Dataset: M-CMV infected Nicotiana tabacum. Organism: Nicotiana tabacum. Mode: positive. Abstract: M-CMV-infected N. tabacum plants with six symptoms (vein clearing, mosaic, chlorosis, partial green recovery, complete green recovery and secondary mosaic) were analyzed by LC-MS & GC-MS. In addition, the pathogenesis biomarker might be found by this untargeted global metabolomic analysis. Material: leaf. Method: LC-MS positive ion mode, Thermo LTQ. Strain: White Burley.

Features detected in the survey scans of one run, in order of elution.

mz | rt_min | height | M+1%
258.2 | 3.12 | 2.7e4 | -
235.1 | 3.12 | 5.7e4 | -
523.2 | 3.12 | 3.2e4 | -
315.3 | 3.13 | 1.0e5 | 27
596.4 | 3.13 | 5.3e4 | 36
348.2 | 3.13 | 3.8e4 | 37
505.5 | 3.13 | 2.8e4 | -
347.4 | 3.13 | 2.8e4 | -
500.3 | 3.13 | 2.5e4 | -
568.5 | 3.14 | 3.8e4 | 48
346.3 | 3.14 | 3.3e4 | -
268.1 | 3.14 | 2.7e4 | -
617.4 | 3.14 | 2.6e4 | -
222.1 | 3.14 | 2.6e4 | -
353.2 | 3.14 | 2.3e4 | -
442.4 | 3.14 | 2.1e4 | -
534.5 | 3.15 | 6.1e4 | 39
295.4 | 3.15 | 4.8e4 | -
416.3 | 3.15 | 4.2e4 | 43
303.4 | 3.15 | 4.0e4 | -
270.3 | 3.15 | 3.7e4 | -
294.3 | 3.15 | 3.0e4 | -
536.5 | 3.15 | 5.6e4 | -
538.1 | 3.15 | 5.5e4 | 42
395.3 | 3.15 | 3.0e4 | -
748.5 | 3.16 | 8.2e4 | 36
559.4 | 3.16 | 4.2e4 | 51
361.2 | 3.16 | 3.8e4 | 35
357.1 | 3.16 | 2.2e4 | -
340.2 | 3.17 | 2.4e4 | -
339.1 | 3.17 | 2.2e4 | -
355.2 | 3.17 | 2.1e4 | -
371.3 | 3.17 | 2.1e4 | -
319.2 | 3.17 | 2.1e4 | -
400.1 | 3.18 | 5.1e4 | -
384.5 | 3.18 | 3.9e4 | -
215.1 | 3.19 | 8.4e4 | -
374.2 | 3.19 | 6.3e4 | 33
400.5 | 3.19 | 5.9e4 | -
354.4 | 3.19 | 2.6e4 | -
